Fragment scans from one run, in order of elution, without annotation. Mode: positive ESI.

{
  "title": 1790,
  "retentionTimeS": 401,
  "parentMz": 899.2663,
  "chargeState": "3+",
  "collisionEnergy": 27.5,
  "MZ": [2215.3188, 1368.2504, 1335.4928, 1280.0919, 804.5483, 585.0142, 555.3661, 374.4911, 318.4685, 310.2832, 309.2792, 252.6338],
  "intensity": [91, 81, 73, 70, 71, 71, 66, 62, 56, 202, 1000, 50]
}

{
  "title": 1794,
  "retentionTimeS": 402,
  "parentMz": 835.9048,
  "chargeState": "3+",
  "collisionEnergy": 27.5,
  "MZ": [1903.3899, 807.6761, 491.5038, 310.2838, 309.2795, 259.8730, 201.0107, 184.0735, 177.1113],
  "intensity": [115, 80, 75, 172, 1000, 59, 51, 63, 58]
}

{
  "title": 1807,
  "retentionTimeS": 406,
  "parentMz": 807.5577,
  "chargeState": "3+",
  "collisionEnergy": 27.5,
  "MZ": [1887.3459, 1768.2560, 1267.1669, 795.1113, 680.4710, 370.6024, 310.2833, 309.2793, 282.4637, 237.1162, 202.2240, 185.0772, 184.0739],
  "intensity": [94, 81, 91, 77, 187, 74, 183, 609, 57, 72, 54, 155, 1000]
}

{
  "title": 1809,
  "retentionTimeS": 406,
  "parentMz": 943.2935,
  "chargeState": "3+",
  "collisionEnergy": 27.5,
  "MZ": [1928.2390, 1178.0605, 941.6961, 414.3818, 310.2824, 309.2793, 232.8366],
  "intensity": [133, 163, 122, 94, 179, 1000, 83]
}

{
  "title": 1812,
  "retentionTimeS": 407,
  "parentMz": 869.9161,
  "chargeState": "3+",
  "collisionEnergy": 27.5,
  "MZ": [310.2834, 309.2794, 265.2527, 257.8510, 239.1484, 189.0534, 186.6491, 184.8681, 184.0731],
  "intensity": [151, 1000, 62, 54, 66, 47, 55, 48, 80]
}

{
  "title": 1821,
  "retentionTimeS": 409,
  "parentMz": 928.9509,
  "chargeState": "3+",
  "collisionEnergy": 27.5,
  "MZ": [2591.2451, 2207.0403, 600.5773, 545.5933, 309.2796, 267.8790],
  "intensity": [138, 126, 116, 106, 1000, 78]
}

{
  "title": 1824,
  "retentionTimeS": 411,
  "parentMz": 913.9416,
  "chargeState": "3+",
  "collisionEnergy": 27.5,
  "MZ": [710.1031, 634.0131, 523.7359, 521.3385, 423.3894, 399.9975, 398.7977, 376.0073, 310.2823, 309.2791, 297.0105, 221.1013, 215.3947],
  "intensity": [96, 101, 89, 108, 90, 112, 85, 89, 125, 1000, 78, 71, 71]
}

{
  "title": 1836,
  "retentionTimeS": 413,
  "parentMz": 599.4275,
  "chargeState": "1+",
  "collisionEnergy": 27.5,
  "MZ": [599.4307, 498.3148, 220.0660, 217.8405, 178.9618, 91.9504, 78.0268, 71.0532],
  "intensity": [1000, 173, 163, 158, 165, 666, 144, 145]
}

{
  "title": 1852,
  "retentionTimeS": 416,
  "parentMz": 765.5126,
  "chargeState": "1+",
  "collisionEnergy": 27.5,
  "MZ": [759.8160, 697.5276, 638.4539, 514.4610, 495.6584, 368.8788, 146.9823, 133.0754, 91.9528, 86.0967, 70.9387],
  "intensity": [41, 156, 696, 1000, 35, 34, 174, 26, 138, 243, 41]
}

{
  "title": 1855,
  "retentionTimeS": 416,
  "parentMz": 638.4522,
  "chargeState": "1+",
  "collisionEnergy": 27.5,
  "MZ": [592.3979, 514.4626, 394.7661, 259.0568, 146.9821, 91.9507, 75.8746, 61.0146, 52.9902],
  "intensity": [171, 1000, 138, 140, 405, 657, 133, 144, 115]
}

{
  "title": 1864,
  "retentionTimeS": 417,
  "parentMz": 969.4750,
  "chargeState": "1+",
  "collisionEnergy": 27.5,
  "MZ": [877.4824, 701.1748, 697.5275, 668.7274, 638.4517, 558.9753, 543.3192, 514.4577, 421.0611, 95.8913, 91.9541, 91.9478, 87.0082, 72.0934],
  "intensity": [385, 307, 652, 289, 1000, 283, 296, 775, 305, 280, 704, 499, 277, 254]
}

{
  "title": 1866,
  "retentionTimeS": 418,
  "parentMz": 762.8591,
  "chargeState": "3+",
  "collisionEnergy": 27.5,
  "MZ": [2089.4839, 1304.5897, 481.2337, 349.6747, 344.4121, 338.5860, 310.2825, 309.2794, 279.9289, 184.0737, 179.4779, 177.7020, 177.1122, 172.1453],
  "intensity": [66, 63, 256, 51, 49, 45, 213, 1000, 45, 189, 41, 36, 72, 36]
}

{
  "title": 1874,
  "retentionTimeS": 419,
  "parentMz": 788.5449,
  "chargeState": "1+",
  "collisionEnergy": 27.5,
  "MZ": [551.4055, 542.8459, 520.2751, 502.2616, 484.2475, 395.2557, 392.3697, 392.0496, 279.7010, 184.0739, 148.0043, 125.0723, 91.9498],
  "intensity": [39, 35, 48, 178, 53, 59, 30, 29, 29, 168, 1000, 24, 92]
}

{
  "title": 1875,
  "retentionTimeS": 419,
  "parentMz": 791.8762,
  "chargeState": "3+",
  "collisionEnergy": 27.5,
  "MZ": [2321.4568, 1365.0770, 458.8891, 360.5284, 321.5146, 313.2637, 310.2831, 309.2793, 187.0644, 184.0737, 177.1125],
  "intensity": [67, 66, 46, 51, 43, 45, 173, 1000, 41, 299, 44]
}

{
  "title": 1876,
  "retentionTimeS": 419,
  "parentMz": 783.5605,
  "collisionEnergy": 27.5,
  "MZ": [587.3349, 531.9323, 309.2777, 227.8575, 186.0783, 185.0778, 184.0741, 182.8464, 139.0127, 98.1206, 91.9550, 91.9491, 89.0602, 86.0971],
  "intensity": [42, 40, 49, 36, 211, 344, 1000, 33, 37, 31, 75, 82, 57, 34]
}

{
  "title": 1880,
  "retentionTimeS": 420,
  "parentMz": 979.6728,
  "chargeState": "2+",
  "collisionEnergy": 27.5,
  "MZ": [1486.9746, 1024.7258, 732.5577, 602.5747, 309.2793, 307.2631, 285.1691, 196.4988, 171.3217],
  "intensity": [200, 208, 196, 176, 1000, 210, 163, 152, 113]
}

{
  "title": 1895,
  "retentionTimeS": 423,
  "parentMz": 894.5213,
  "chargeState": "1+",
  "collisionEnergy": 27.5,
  "MZ": [826.5320, 767.4668, 643.4696, 621.4896, 526.5507, 370.6531, 146.9821, 124.0642, 91.9501, 91.1128, 86.0965],
  "intensity": [145, 342, 1000, 153, 69, 64, 499, 67, 205, 48, 281]
}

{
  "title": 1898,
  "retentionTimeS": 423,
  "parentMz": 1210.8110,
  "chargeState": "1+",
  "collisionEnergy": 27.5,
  "MZ": [1008.4014, 815.2125, 336.2409, 259.1700, 203.1067, 157.0165, 113.1051, 99.0377, 98.9661, 98.9223, 91.9519],
  "intensity": [40, 37, 29, 1000, 66, 29, 29, 27, 25, 30, 115]
}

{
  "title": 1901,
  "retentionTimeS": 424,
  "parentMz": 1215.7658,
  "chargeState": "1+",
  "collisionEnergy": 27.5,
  "MZ": [1215.7820, 593.2278, 438.3103, 344.3194, 174.1100, 161.9140, 143.9644, 108.8694, 91.9488],
  "intensity": [1000, 100, 97, 91, 89, 100, 95, 94, 283]
}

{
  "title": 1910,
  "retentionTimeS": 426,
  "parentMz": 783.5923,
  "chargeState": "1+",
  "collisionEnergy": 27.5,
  "MZ": [612.5506, 223.9216, 197.0015, 186.0786, 185.0778, 184.0739, 165.9305, 143.9393, 91.9491, 89.0600, 86.0967],
  "intensity": [52, 42, 53, 164, 323, 1000, 39, 49, 146, 36, 81]
}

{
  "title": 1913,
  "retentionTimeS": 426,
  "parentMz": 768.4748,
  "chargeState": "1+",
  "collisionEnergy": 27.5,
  "MZ": [700.4895, 641.4172, 517.4259, 495.4414, 184.0742, 146.9823, 91.9512, 86.0965, 81.0709, 71.0731],
  "intensity": [253, 365, 473, 351, 105, 1000, 170, 287, 40, 34]
}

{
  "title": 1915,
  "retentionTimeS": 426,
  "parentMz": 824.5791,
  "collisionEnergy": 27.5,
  "MZ": [707.9728, 641.5058, 544.3502, 539.4777, 212.9218, 184.0740, 104.1074, 101.1002, 91.9559, 91.9495, 86.0969, 84.9290, 84.9237],
  "intensity": [39, 66, 38, 36, 38, 1000, 35, 29, 58, 183, 55, 29, 32]
}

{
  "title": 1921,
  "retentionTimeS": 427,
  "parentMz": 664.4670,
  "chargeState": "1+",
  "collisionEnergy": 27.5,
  "MZ": [641.1634, 540.4778, 485.2216, 338.4153, 235.1097, 211.0848, 169.0865, 146.9824, 102.9794, 91.9528],
  "intensity": [99, 1000, 102, 94, 92, 90, 90, 175, 81, 190]
}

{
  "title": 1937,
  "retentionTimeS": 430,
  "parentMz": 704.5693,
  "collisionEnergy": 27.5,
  "MZ": [184.0740, 125.0001, 86.0966],
  "intensity": [1000, 13, 37]
}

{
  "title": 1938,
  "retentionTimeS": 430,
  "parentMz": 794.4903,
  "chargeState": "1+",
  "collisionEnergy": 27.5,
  "MZ": [726.5049, 667.4311, 611.4703, 543.4393, 521.4578, 390.8000, 184.0740, 146.9821, 109.8968, 91.9550, 91.9487, 86.0966, 59.8975],
  "intensity": [202, 279, 89, 605, 227, 56, 190, 1000, 51, 121, 163, 352, 46]
}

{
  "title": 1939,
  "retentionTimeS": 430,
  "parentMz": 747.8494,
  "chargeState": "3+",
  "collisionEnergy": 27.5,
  "MZ": [878.6098, 753.3793, 374.5454, 365.2372, 347.2043, 310.2826, 309.2792, 225.3003, 184.0734, 177.1126],
  "intensity": [55, 43, 36, 43, 35, 93, 1000, 36, 43, 38]
}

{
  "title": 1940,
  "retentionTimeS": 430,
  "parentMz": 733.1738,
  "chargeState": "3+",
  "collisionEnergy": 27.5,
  "MZ": [2169.0908, 613.9991, 533.9836, 460.6344, 310.2823, 309.3152, 309.2793, 283.2604, 265.2517, 230.1079, 217.2514, 205.8458, 184.0735, 177.1119, 176.9151, 155.3412],
  "intensity": [64, 43, 38, 35, 212, 64, 1000, 43, 52, 29, 33, 30, 113, 52, 28, 26]
}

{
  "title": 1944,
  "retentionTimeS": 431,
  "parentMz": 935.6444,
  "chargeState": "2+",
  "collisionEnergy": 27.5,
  "MZ": [1554.5771, 1133.3496, 597.6794, 470.9811, 448.6378, 309.2787, 307.2631, 294.5161, 204.9916, 197.7185, 191.6790, 182.7995, 178.1111, 169.4180, 153.1501, 133.0862],
  "intensity": [497, 370, 412, 350, 326, 1000, 454, 312, 233, 238, 233, 247, 220, 278, 236, 287]
}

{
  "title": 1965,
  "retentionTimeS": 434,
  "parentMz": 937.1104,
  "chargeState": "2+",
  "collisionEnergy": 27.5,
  "MZ": [613.8104, 514.0344, 394.5789, 310.2838, 309.2795, 269.6164, 214.6376, 210.6349, 187.3909, 135.4048, 133.0856, 132.6494],
  "intensity": [115, 138, 97, 401, 1000, 91, 75, 76, 82, 67, 293, 73]
}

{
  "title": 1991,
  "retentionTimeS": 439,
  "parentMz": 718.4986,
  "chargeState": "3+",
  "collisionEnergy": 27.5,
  "MZ": [1079.2335, 876.0204, 567.9723, 349.0840, 310.2823, 309.2798, 240.0296, 177.1123, 172.9452],
  "intensity": [49, 47, 43, 35, 194, 1000, 32, 40, 28]
}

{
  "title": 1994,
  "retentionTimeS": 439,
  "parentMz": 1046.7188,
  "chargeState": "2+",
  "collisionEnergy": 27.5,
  "MZ": [1905.3268, 1836.6039, 1309.0253, 1269.4431, 1011.5961, 672.1215, 617.7758, 310.2830, 309.2794, 190.8452, 174.0798, 171.9383, 167.9438],
  "intensity": [117, 100, 109, 115, 92, 89, 84, 241, 1000, 61, 61, 56, 60]
}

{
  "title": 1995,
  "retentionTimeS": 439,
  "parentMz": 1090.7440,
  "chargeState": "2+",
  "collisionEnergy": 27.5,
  "MZ": [458.9151, 457.6306, 352.4046, 309.2787, 296.4920, 206.9286, 189.9112],
  "intensity": [111, 127, 111, 1000, 97, 94, 95]
}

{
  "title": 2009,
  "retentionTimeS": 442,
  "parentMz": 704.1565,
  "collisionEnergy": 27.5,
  "MZ": [309.2791, 186.0782, 185.0776, 184.0740, 125.0002, 86.0966],
  "intensity": [16, 10, 15, 1000, 12, 32]
}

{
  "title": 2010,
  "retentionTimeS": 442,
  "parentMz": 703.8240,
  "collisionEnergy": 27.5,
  "MZ": [569.1791, 418.4745, 309.2796, 287.7276, 186.0785, 185.0775, 184.0984, 184.0739, 180.1059, 133.0863, 125.0007, 104.1079, 91.9502, 89.0599, 87.1001, 87.0445, 86.0968, 75.9934],
  "intensity": [15, 14, 129, 15, 105, 238, 17, 1000, 14, 44, 20, 17, 74, 50, 19, 19, 42, 11]
}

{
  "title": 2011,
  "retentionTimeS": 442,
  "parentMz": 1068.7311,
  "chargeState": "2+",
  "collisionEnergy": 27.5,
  "MZ": [2054.8440, 828.0207, 422.7302, 379.6150, 358.3563, 357.0359, 344.8120, 310.2831, 309.2792, 184.0729, 178.8400],
  "intensity": [131, 88, 68, 68, 82, 67, 67, 180, 1000, 97, 53]
}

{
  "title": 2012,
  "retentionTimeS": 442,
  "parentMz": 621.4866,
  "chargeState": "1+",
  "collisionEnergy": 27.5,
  "MZ": [618.5436, 242.8478, 179.8153, 142.0282, 91.9492, 81.0700],
  "intensity": [549, 539, 650, 535, 1000, 679]
}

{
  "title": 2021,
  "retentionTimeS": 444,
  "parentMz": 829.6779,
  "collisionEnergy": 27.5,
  "MZ": [646.4802, 184.0740, 146.9820, 125.0000, 91.9543, 91.9481, 86.0966],
  "intensity": [12, 1000, 18, 12, 20, 10, 47]
}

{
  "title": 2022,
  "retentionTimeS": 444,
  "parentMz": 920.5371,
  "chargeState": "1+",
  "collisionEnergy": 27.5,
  "MZ": [852.5472, 793.4815, 738.8210, 669.4878, 647.5052, 501.3343, 489.2379, 326.9723, 203.1800, 158.9698, 146.9823, 119.0857, 113.0264, 95.0858, 91.9536, 91.9474, 89.0601, 86.0966, 76.8725, 71.0733, 67.0546],
  "intensity": [83, 221, 14, 1000, 65, 13, 14, 15, 14, 12, 430, 19, 12, 23, 43, 21, 12, 245, 11, 15, 16]
}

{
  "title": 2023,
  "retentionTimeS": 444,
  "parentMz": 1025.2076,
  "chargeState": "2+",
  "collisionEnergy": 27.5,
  "MZ": [1247.8164, 1153.7842, 752.5158, 694.4509, 605.3074, 331.2320, 310.2835, 309.2792, 234.7797, 206.3829, 196.0811, 176.6240, 171.9345, 169.6525, 147.9761],
  "intensity": [81, 76, 120, 136, 61, 51, 138, 1000, 54, 49, 47, 46, 44, 49, 50]
}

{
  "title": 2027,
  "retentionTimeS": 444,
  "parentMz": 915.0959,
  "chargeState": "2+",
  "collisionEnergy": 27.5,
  "MZ": [1721.8149, 702.6386, 643.0045, 538.6360, 430.1529, 336.8197, 310.2863, 309.2784, 307.7120, 266.5322, 248.4351, 243.0387, 237.3541, 211.2656, 186.3839, 177.1140, 151.1748, 146.9830, 146.8120, 145.8344, 140.4383, 133.0863],
  "intensity": [219, 154, 135, 129, 156, 111, 199, 1000, 111, 109, 100, 104, 125, 102, 100, 100, 97, 84, 100, 82, 87, 373]
}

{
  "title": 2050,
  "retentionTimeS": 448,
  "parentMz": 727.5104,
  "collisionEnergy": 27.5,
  "MZ": [184.0739, 146.9822, 125.0002, 86.0966],
  "intensity": [1000, 41, 15, 43]
}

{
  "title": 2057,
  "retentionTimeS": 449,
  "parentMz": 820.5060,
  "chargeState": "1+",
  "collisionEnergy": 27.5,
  "MZ": [761.8589, 761.4730, 752.5205, 693.4498, 693.3428, 656.9538, 637.4818, 569.4558, 547.4732, 465.2392, 346.4012, 333.8261, 309.2808, 188.0099, 184.0744, 146.9822, 91.9514, 89.0601, 86.0967, 84.9921, 81.0699, 77.0491, 71.0859, 64.0534],
  "intensity": [19, 35, 196, 343, 25, 20, 55, 852, 231, 22, 18, 18, 22, 23, 59, 1000, 140, 20, 377, 15, 21, 19, 17, 15]
}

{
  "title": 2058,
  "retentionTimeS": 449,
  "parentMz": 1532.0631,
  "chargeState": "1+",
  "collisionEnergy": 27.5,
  "MZ": [802.5456, 752.5198, 743.4566, 693.4490, 619.4702, 569.4586, 547.4719, 532.2996, 152.2097, 146.9824, 131.9264, 130.6523, 118.1633],
  "intensity": [169, 265, 378, 359, 1000, 702, 214, 139, 128, 888, 127, 120, 125]
}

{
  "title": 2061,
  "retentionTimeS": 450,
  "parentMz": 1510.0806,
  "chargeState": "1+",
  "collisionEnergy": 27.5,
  "MZ": [461.7313, 454.6651, 338.0232, 326.0317, 294.2881, 214.3845, 184.0739, 129.8749, 125.6417, 105.1241],
  "intensity": [42, 27, 30, 31, 29, 27, 1000, 28, 29, 27]
}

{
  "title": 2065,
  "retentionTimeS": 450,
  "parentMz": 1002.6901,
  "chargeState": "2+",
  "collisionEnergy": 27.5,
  "MZ": [1318.9794, 852.5631, 669.4941, 462.7981, 309.2794, 214.7741],
  "intensity": [84, 117, 123, 63, 1000, 49]
}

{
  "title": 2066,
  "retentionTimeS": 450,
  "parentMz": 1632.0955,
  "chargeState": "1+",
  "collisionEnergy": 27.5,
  "MZ": [1071.6494, 669.4896, 619.4745, 507.1511, 482.5437, 229.9919, 201.7950, 173.7356, 146.9821, 119.0298],
  "intensity": [436, 1000, 902, 369, 299, 222, 223, 213, 460, 170]
}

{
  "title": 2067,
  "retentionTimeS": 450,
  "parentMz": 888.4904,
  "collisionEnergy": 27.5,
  "MZ": [752.5191, 746.0219, 693.4443, 620.4721, 569.4557, 547.4754, 537.0146, 146.9818, 91.9507, 86.0968, 68.8784],
  "intensity": [583, 156, 386, 293, 945, 373, 151, 1000, 630, 490, 107]
}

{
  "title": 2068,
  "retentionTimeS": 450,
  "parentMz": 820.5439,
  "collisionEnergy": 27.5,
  "MZ": [761.4694, 752.5230, 693.4481, 637.4802, 593.2292, 569.4557, 547.4719, 465.2344, 455.6680, 377.2686, 355.2822, 319.2663, 303.1364, 234.2940, 226.0370, 188.0101, 184.0740, 162.9555, 146.9822, 109.1015, 95.0856, 91.9505, 86.0967, 81.1136, 81.0700, 77.0494, 67.0547],
  "intensity": [32, 232, 378, 70, 18, 863, 269, 25, 17, 22, 20, 15, 15, 16, 15, 17, 68, 19, 1000, 17, 20, 60, 412, 12, 21, 15, 20]
}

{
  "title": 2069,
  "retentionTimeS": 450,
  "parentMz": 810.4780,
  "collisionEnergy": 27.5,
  "MZ": [752.5176, 693.4435, 569.4572, 547.4754, 377.2817, 341.2686, 284.7654, 247.9388, 204.7680, 185.0771, 184.0736, 146.9821, 91.9539, 91.9479, 86.0968],
  "intensity": [122, 186, 535, 134, 78, 97, 84, 77, 84, 217, 1000, 635, 258, 175, 314]
}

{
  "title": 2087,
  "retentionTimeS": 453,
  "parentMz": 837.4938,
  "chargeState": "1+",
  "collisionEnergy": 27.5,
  "MZ": [778.1011, 752.5242, 693.4466, 570.2966, 569.4551, 556.1968, 547.4733, 361.6832, 219.8106, 146.9825, 97.0589, 91.9517, 86.0967],
  "intensity": [203, 285, 481, 200, 836, 210, 217, 194, 181, 1000, 156, 740, 408]
}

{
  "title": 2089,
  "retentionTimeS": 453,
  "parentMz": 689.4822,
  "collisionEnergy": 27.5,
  "MZ": [184.0740, 125.0001, 104.1072, 86.0966],
  "intensity": [1000, 12, 10, 35]
}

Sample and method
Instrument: Thermo Q Exactive Orbitrap
Run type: pooled QC
This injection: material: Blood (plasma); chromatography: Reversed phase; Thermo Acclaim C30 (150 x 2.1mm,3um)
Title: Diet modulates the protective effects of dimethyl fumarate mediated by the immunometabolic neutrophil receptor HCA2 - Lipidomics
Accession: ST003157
